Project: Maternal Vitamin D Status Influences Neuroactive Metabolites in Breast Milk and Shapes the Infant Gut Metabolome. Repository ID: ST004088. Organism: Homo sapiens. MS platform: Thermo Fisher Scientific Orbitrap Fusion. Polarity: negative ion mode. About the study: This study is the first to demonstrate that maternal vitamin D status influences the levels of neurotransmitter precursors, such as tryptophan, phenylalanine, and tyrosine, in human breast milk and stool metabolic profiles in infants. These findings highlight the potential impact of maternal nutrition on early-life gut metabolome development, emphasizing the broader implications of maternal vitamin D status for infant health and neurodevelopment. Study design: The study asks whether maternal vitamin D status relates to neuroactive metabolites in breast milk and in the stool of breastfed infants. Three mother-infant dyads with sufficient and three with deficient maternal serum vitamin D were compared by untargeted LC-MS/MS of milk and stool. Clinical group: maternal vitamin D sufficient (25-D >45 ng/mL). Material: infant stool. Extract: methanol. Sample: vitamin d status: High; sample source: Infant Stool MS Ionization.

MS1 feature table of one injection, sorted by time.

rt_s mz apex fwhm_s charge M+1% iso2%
1567 362.9557 2.3e4 9 - - -
1568 117.9286 4.5e4 5 - - -
1569 351.2024 4.7e4 251 1 20 -
1570 115.9206 9.1e4 5 - - -
1571 471.7436 3.2e4 33 - - -
1572 100.9335 7.4e4 4 - - -
1573 117.9286 4.9e4 4 - - -
1573 344.2802 2.5e4 8 1 29 -
1574 474.2506 3.6e4 43 - - -
1574 115.9206 9.4e4 4 - - -
1575 132.9234 3.7e4 18 - - -
1577 117.9286 4.9e4 5 - - -
1577 362.9828 2.3e4 13 - - -
1578 494.2274 3.0e4 45 - - -
1578 117.8106 2.1e4 45 - - -
1578 112.9855 5.3e4 12 - - -
1578 548.3524 2.2e4 9 - - -
1580 144.9234 9.7e4 47 - - -
1580 100.9335 6.6e4 3 - - -
1581 547.3489 6.3e4 11 - - -
1581 297.2433 4.1e4 12 1 26 -
1582 115.9206 9.5e4 6 - - -
1582 114.9340 2.2e4 33 - - -
1583 144.9234 8.2e4 5 - - -
1583 117.9286 5.0e4 5 - - -
1583 100.9335 6.3e4 4 - - -
1585 117.9286 4.5e4 2 - - -
1585 549.3646 2.7e4 4 1 29 -
1587 100.9335 7.5e4 2 - - -
1588 117.9286 4.7e4 4 - - -
1590 115.9206 1.1e5 12 - - -
1590 158.0823 7.9e4 19 - - -
1590 112.9855 4.9e4 3 - - -
1590 362.9827 2.5e4 14 - - -
1591 132.9234 3.4e4 7 - - -
1592 117.9286 4.7e4 7 - - -
1594 112.9855 4.7e4 4 - - -
1594 362.9554 2.3e4 15 - - -
1595 312.2543 2.7e4 9 1 21 -
1595 132.9234 3.6e4 4 - - -
1596 100.9335 7.5e4 3 - - -
1596 202.0716 2.1e4 2 - - -
1598 112.9855 5.3e4 4 - - -
1599 117.9286 4.7e4 4 - - -
1599 100.9335 7.5e4 5 - - -
1599 362.9556 2.5e4 15 - - -
1601 112.9855 5.8e4 5 - - -
1601 144.9234 1.1e5 6 - - -
1601 117.9286 4.1e4 2 - - -
1601 129.0557 2.6e4 68 - - -
1603 202.0716 2.4e4 2 - - -
1606 158.0823 6.8e4 17 - - -
1606 117.9286 4.9e4 3 - - -
1609 115.9208 9.2e4 4 - - -
1609 117.9286 4.7e4 3 - - -
1610 487.2370 4.9e4 32 1 27 7
1610 112.9855 5.3e4 11 - - -
1612 362.9828 2.4e4 24 - - -
1612 272.2314 4.6e4 10 - - -
1612 117.9286 4.2e4 2 - - -
1612 144.9234 1.1e5 14 - - -
1613 100.9335 8.8e4 7 - - -
1613 362.9555 2.4e4 10 - - -
1616 114.9340 2.1e4 4 - - -
1617 362.9822 2.1e4 4 - - -
1618 134.8946 3.6e4 4 - - -
1619 117.9286 4.7e4 8 - - -
1620 115.9206 1.3e5 14 - - -
1620 362.9563 2.5e4 8 - - -
1620 178.8430 2.3e4 33 - - -
1621 202.0716 2.3e4 4 - - -
1622 132.9234 4.1e4 26 - - -
1623 115.9207 1.1e5 5 - - -
1623 100.9335 9.7e4 7 - - -
1623 443.3013 5.8e4 11 - - -
1623 117.0192 3.0e4 8 - - -
1623 362.9826 2.7e4 14 - - -
1623 197.8080 2.4e4 2 - - -
1623 327.1265 2.0e4 2 - - -
1623 131.0713 2.0e4 21 - - -
1625 117.9286 4.0e4 3 - - -
1628 112.9855 4.6e4 2 - - -
1629 362.9555 2.8e4 14 - - -
1629 117.9286 4.2e4 4 - - -
1629 326.2697 3.8e4 8 - - -
1632 100.9335 9.0e4 15 - - -
1632 112.9855 5.4e4 4 - - -
1632 132.9234 4.7e4 7 - - -
1632 144.0666 2.8e4 28 - - -
1632 115.9206 1.2e5 8 - - -
1632 158.0823 7.5e4 23 - - -
1632 117.9286 4.1e4 7 - - -
1635 112.9855 5.2e4 2 - - -
1635 362.9555 2.5e4 11 - - -
1636 144.9234 1.2e5 3 - - -
1636 362.9826 2.6e4 15 - - -
1637 115.9207 9.9e4 4 - - -
1638 162.9824 3.2e4 91 - - -
1641 132.9234 4.8e4 4 - - -
1642 117.9286 4.1e4 6 - - -
1643 144.9234 1.2e5 8 - - -
1643 132.9234 4.4e4 4 - - -
1643 327.2327 2.6e4 6 - - -
1643 131.0713 2.0e4 41 - - -
1645 144.9236 1.1e5 2 - - -
1645 202.0715 2.1e4 7 - - -
1646 117.9286 3.6e4 5 - - -
1646 144.0666 3.3e4 39 - - -
1646 362.9829 2.3e4 7 - - -
1646 112.9855 5.3e4 9 - - -
1646 362.9558 2.7e4 7 - - -
1648 100.9336 7.1e4 3 - - -
1650 112.9855 5.0e4 9 - - -
1650 362.9829 2.6e4 10 - - -
1651 117.9286 3.4e4 3 - - -
1651 362.9554 2.1e4 5 - - -
1653 117.9286 3.5e4 7 - - -
1653 162.9824 2.9e4 46 - - -
1653 115.9206 1.3e5 6 - - -
1653 100.9336 7.0e4 3 - - -
1654 158.0823 7.2e4 8 - - -
1654 134.8946 3.8e4 13 - - -
1658 100.9335 9.7e4 2 - - -
1660 144.9234 1.1e5 3 - - -
1661 158.0823 6.3e4 28 - - -
1661 117.9286 3.6e4 4 - - -
1661 115.9206 1.3e5 7 - - -
1661 362.9556 2.7e4 14 - - -
1661 362.9582 2.6e4 9 - - -
1665 202.0716 2.5e4 5 - - -
1665 617.4816 4.9e4 16 - - -
1665 100.9335 9.2e4 4 - - -
1665 362.9827 2.9e4 20 - - -
1668 132.9234 4.6e4 2 - - -
1670 144.9234 1.3e5 4 - - -
1670 115.9206 1.3e5 4 - - -
1670 100.9335 1.0e5 3 - - -
1674 112.9855 4.4e4 4 1 4 -
1674 362.9556 3.3e4 9 - - -
1674 362.9586 2.2e4 3 - - -
1674 115.9206 1.3e5 7 - - -
1674 519.3907 4.6e4 60 - - -
1674 117.9286 3.0e4 5 - - -
1677 202.0711 2.0e4 3 - - -
1679 132.9234 4.5e4 12 - - -
1679 100.9335 9.6e4 16 - - -
1679 117.9286 2.9e4 9 - - -
1680 202.0716 2.2e4 4 - - -
1681 134.8946 5.7e4 3 - - -
1681 362.9831 2.9e4 11 - - -
1684 362.9557 2.8e4 5 - - -
1684 134.8946 1.3e5 8 - - -
1684 379.1578 8.1e4 7 1 18 -
1684 136.8917 4.2e4 8 - - -
1684 429.2132 2.2e4 8 1 26 -
1687 117.9286 2.7e4 5 - - -
1688 100.9335 1.0e5 4 - - -
1688 362.9557 3.2e4 8 - - -
1691 117.9286 2.7e4 2 - - -
1692 115.9206 1.3e5 14 - - -
1692 132.9234 4.8e4 7 - - -
1692 117.0192 2.9e4 5 - - -
1692 362.9828 2.7e4 11 - - -
1693 117.9286 2.4e4 2 - - -
1695 144.9234 1.2e5 4 - - -
1696 100.9335 1.1e5 4 - - -
1696 112.9855 5.3e4 6 - - -
1696 117.0192 4.0e4 2 - - -
1696 144.0666 2.8e4 39 1 7 -
1696 136.8916 2.2e4 7 - - -
1696 115.9206 1.3e5 2 - - -
1696 134.8946 7.1e4 5 - - -
1696 158.0823 6.7e4 14 1 10 -
1696 362.9558 4.2e4 10 - - -
1698 132.9234 5.5e4 5 - - -
1698 117.0192 3.9e4 7 - - -
1699 115.9206 1.4e5 2 - - -
1700 100.9335 1.2e5 2 - - -
1700 202.0711 2.2e4 5 - - -
1700 362.9824 3.3e4 7 - - -
1702 132.9234 5.3e4 4 - - -
1702 134.8947 4.2e4 3 - - -
1702 101.9336 2.0e4 5 - - -
1702 100.9335 1.2e5 3 - - -
1703 576.9556 4.7e4 3 - - -
1703 318.9685 2.2e4 12 - - -
1704 117.9286 2.6e4 8 - - -
1705 100.9335 1.1e5 3 - - -
1707 144.9234 1.3e5 2 - - -
1708 354.3010 9.5e4 6 1 25 3
1708 362.9556 3.2e4 6 - - -
1709 117.9286 2.3e4 22 - - -
1713 144.9234 1.2e5 5 - - -
1713 158.0823 6.4e4 6 - - -
1713 576.9556 4.3e4 3 - - -
1713 362.9831 3.1e4 8 - - -
1714 134.8946 7.5e4 5 - - -
1714 362.9554 3.4e4 6 - - -
1714 379.1578 3.2e4 3 1 13 -
1714 202.0713 2.2e4 9 - - -
1716 202.0719 2.2e4 2 - - -
1718 144.9234 1.3e5 8 - - -
1718 132.9234 5.2e4 5 - - -
1718 112.9855 4.1e4 12 - - -
1720 362.9828 2.8e4 5 - - -
1724 132.9234 5.5e4 5 - - -
1724 100.9335 1.2e5 10 - - -
1724 112.9855 3.8e4 5 - - -
1725 158.0823 5.9e4 9 - - -
1725 617.4817 4.6e4 10 1 44 13
1725 362.9557 4.1e4 16 - - -
1725 318.9685 2.6e4 8 - - -
1725 576.9557 6.5e4 7 - - -
1725 134.8946 6.0e4 2 - - -
1727 115.9207 1.4e5 2 - - -
1727 134.8946 5.7e4 3 - - -
1728 362.9832 3.2e4 8 - - -
1728 202.0716 2.4e4 3 - - -
1730 202.0854 2.2e4 12 - - -
1731 134.8946 9.4e4 8 - - -
1731 367.1577 3.7e4 6 - - -
1731 136.8916 3.2e4 10 - - -
1735 100.9335 1.2e5 12 - - -
1735 112.9855 4.9e4 15 - - -
1736 362.9555 3.7e4 12 - - -
1736 134.8946 8.5e4 3 - - -
1737 362.9825 3.5e4 8 - - -
1739 318.9689 2.0e4 6 - - -
1740 100.9335 1.1e5 6 - - -
1741 362.9828 3.4e4 6 - - -
1743 202.0715 2.3e4 2 - - -
1745 100.9335 1.4e5 2 - - -
1745 362.9559 3.9e4 10 - - -
1746 402.3011 8.6e4 5 1 24 -
1746 576.9557 6.0e4 4 1 9 -
1746 318.9906 2.7e4 10 - - -
1746 418.9732 2.6e4 6 - - -
1746 318.9681 2.5e4 7 - - -
1746 487.2370 2.1e4 4 1 25 -
1746 380.3167 2.1e4 4 1 23 -
1746 100.9335 9.2e4 2 - - -
1746 202.0714 2.1e4 9 - - -
1747 116.9284 1.4e5 3 - - -
1750 100.9336 9.4e4 4 - - -
1750 362.9826 3.5e4 5 - - -
1752 362.9821 3.1e4 5 - - -
1753 136.8919 4.7e4 3 - - -
1754 136.8916 6.8e4 2 - - -
1754 176.8433 4.9e4 6 - - -
1754 362.9585 4.5e4 3 - - -
1754 101.9336 2.3e4 5 - - -
1754 405.1736 6.3e4 6 1 24 -
1754 402.3011 5.0e4 5 - - -
1754 576.9557 4.9e4 2 - - -
1754 178.8404 4.6e4 21 - - -
1754 368.3165 4.1e4 6 1 27 -
1755 100.9335 7.4e4 1 - - -
1756 132.9234 4.9e4 3 - - -
1756 101.9336 2.4e4 3 - - -
1757 305.2485 2.5e4 7 1 24 -
1758 176.8433 6.7e4 6 - - -
1758 132.9234 6.6e4 2 - - -
1760 132.9234 7.4e4 7 - - -
1760 511.4733 7.1e4 6 1 35 6
1760 135.8947 3.8e4 13 - - -
1760 116.9208 2.2e4 29 - - -
1761 136.8916 9.9e4 11 - - -
1761 353.1634 9.7e4 11 1 16 10
1761 429.2132 7.8e4 15 1 20 -
1761 471.2421 6.8e4 9 1 27 6
1761 176.8433 6.8e4 6 - - -
1761 585.5279 6.4e4 6 1 47 10
1761 331.2640 4.5e4 7 1 29 -
1761 194.9059 3.9e4 10 - - -
1761 325.1840 3.7e4 8 1 19 -
1762 581.5147 3.5e4 11 1 41 -
1762 473.2826 2.4e4 7 1 28 -
1762 318.9685 2.2e4 15 - - -
1764 180.8401 4.2e4 21 - - -
1764 178.8430 7.1e4 20 - - -
1764 362.9557 4.2e4 17 - - -
1764 112.9855 3.6e4 16 - - -
1764 101.9336 2.6e4 3 - - -
1764 231.9317 2.3e4 10 - - -
1764 145.9235 2.2e4 24 - - -
1766 202.0714 2.2e4 5 - - -
1766 136.8917 8.4e4 4 - - -
1766 116.9208 2.1e4 25 - - -
1768 487.2371 2.5e4 2 - - -
1769 100.9335 1.2e5 5 - - -
1770 362.9826 4.6e4 8 - - -
1772 362.9556 5.5e4 11 - - -
1775 115.9207 1.2e5 2 - - -
1775 362.9828 4.3e4 3 - - -
1777 362.9828 5.8e4 2 - - -
1777 158.0823 4.3e4 4 - - -
1777 117.0192 3.8e4 4 - - -
1777 318.9903 2.7e4 3 - - -
1777 101.9337 2.0e4 7 - - -
1777 134.8948 1.2e5 3 - - -
1777 617.4817 8.0e4 10 1 44 -
1777 362.9569 5.3e4 12 - - -
1777 429.2132 4.8e4 10 - - -
1777 318.9683 3.6e4 7 - - -
1778 115.9208 8.4e4 2 - - -
1778 202.0718 2.1e4 2 - - -
1779 100.9335 9.3e4 3 - - -
1780 115.9206 1.3e5 3 - - -
1780 362.9818 4.4e4 4 - - -
1780 382.1763 7.7e4 10 1 14 -
1783 117.0192 3.5e4 2 - - -
1783 375.2932 2.4e4 7 1 21 -
1783 379.1790 2.3e4 10 - - -
1784 362.9824 5.6e4 7 - - -
1784 101.9336 2.1e4 4 - - -
1785 116.9284 1.3e5 6 - - -
1785 115.9206 1.3e5 1 - - -
1785 318.9904 3.5e4 10 - - -
1785 202.0716 2.2e4 3 - - -
1785 509.3619 2.4e4 6 1 29 33
1786 132.9234 5.0e4 8 - - -
1786 134.8948 8.4e4 2 - - -
1787 115.9206 1.3e5 3 - - -
1789 362.9554 6.4e4 6 - - -
1790 115.9206 1.3e5 5 - - -
1790 100.9335 9.9e4 3 - - -
1790 618.4842 2.8e4 3 1 21 -
1791 318.9685 3.4e4 14 - - -
1793 576.9557 7.7e4 7 1 14 -
1793 176.8433 4.9e4 21 - - -
1793 362.9555 6.6e4 13 - - -
1793 362.9824 5.9e4 14 - - -
1793 132.9234 5.0e4 3 - - -
1793 318.9686 4.4e4 4 - - -
1793 318.9905 3.2e4 10 - - -
1795 115.9206 1.2e5 2 - - -
1795 202.0711 2.2e4 8 - - -
1796 115.9207 9.7e4 5 - - -
1797 115.9206 1.3e5 4 - - -
1797 116.9285 1.3e5 6 - - -
1797 100.9336 1.1e5 4 - - -
1797 132.9234 5.1e4 8 - - -
1802 112.9855 2.8e4 18 - - -
1803 134.8946 1.0e5 6 - - -
1803 576.9557 6.0e4 3 - - -
1803 318.9683 4.0e4 9 - - -
1803 318.9906 2.9e4 4 - - -
1803 618.4843 2.5e4 2 - - -
1803 407.1893 2.2e4 10 - - -
1803 487.2371 2.0e4 3 1 32 -
1803 144.9234 1.3e5 3 - - -
1803 362.9824 6.9e4 10 - - -
1803 362.9853 5.3e4 3 - - -
1805 116.9286 8.4e4 3 - - -
1806 362.9555 9.1e4 10 - - -
1806 318.9681 4.8e4 7 - - -
1806 144.9234 1.3e5 5 - - -
1806 100.9335 1.2e5 8 - - -
1809 362.9829 6.8e4 7 - - -
1809 318.9906 3.9e4 9 - - -
1810 132.9234 5.1e4 7 - - -
1811 116.9286 1.1e5 2 - - -
1813 318.9685 5.2e4 7 - - -
1813 318.9903 4.4e4 9 - - -
1813 100.9335 1.3e5 10 - - -
1813 576.9557 9.6e4 3 1 13 -
1813 134.8946 6.6e4 3 - - -
1813 117.0192 4.5e4 4 1 5 -
1813 158.0823 4.2e4 6 1 7 -
1813 112.9855 4.0e4 17 - - -
1813 144.0666 2.3e4 6 - - -
1813 487.2371 2.3e4 6 - - -
1816 296.9777 5.7e4 22 1 6 -
1817 132.9234 5.0e4 8 - - -
1819 202.0715 2.0e4 7 - - -
1820 362.9830 6.6e4 3 - - -
1820 318.9905 3.9e4 5 - - -
1821 362.9557 7.4e4 9 - - -
1823 362.9822 6.4e4 4 - - -
1823 112.9855 3.3e4 5 - - -
1825 144.9234 1.1e5 2 - - -
1825 100.9335 1.0e5 6 - - -
1826 362.9828 6.9e4 17 - - -
1826 132.9234 5.4e4 7 - - -
1828 115.9206 1.2e5 12 - - -
1829 100.9335 8.9e4 5 - - -
1830 132.9234 4.6e4 12 - - -
1830 112.9855 2.5e4 8 - - -
1832 116.9284 8.2e4 3 - - -
1832 116.9284 1.3e5 9 - - -
1835 369.1733 7.2e4 9 1 15 -
1835 134.8946 2.4e4 5 - - -
1836 100.9335 7.2e4 1 - - -
1837 112.9855 2.6e4 3 - - -
1837 158.0823 3.2e4 8 - - -
1838 117.0192 3.0e4 4 - - -
1840 318.9685 3.8e4 9 - - -
1840 362.9519 2.4e4 8 - - -
1840 362.9480 2.0e4 3 - - -
1841 100.9335 9.4e4 5 - - -
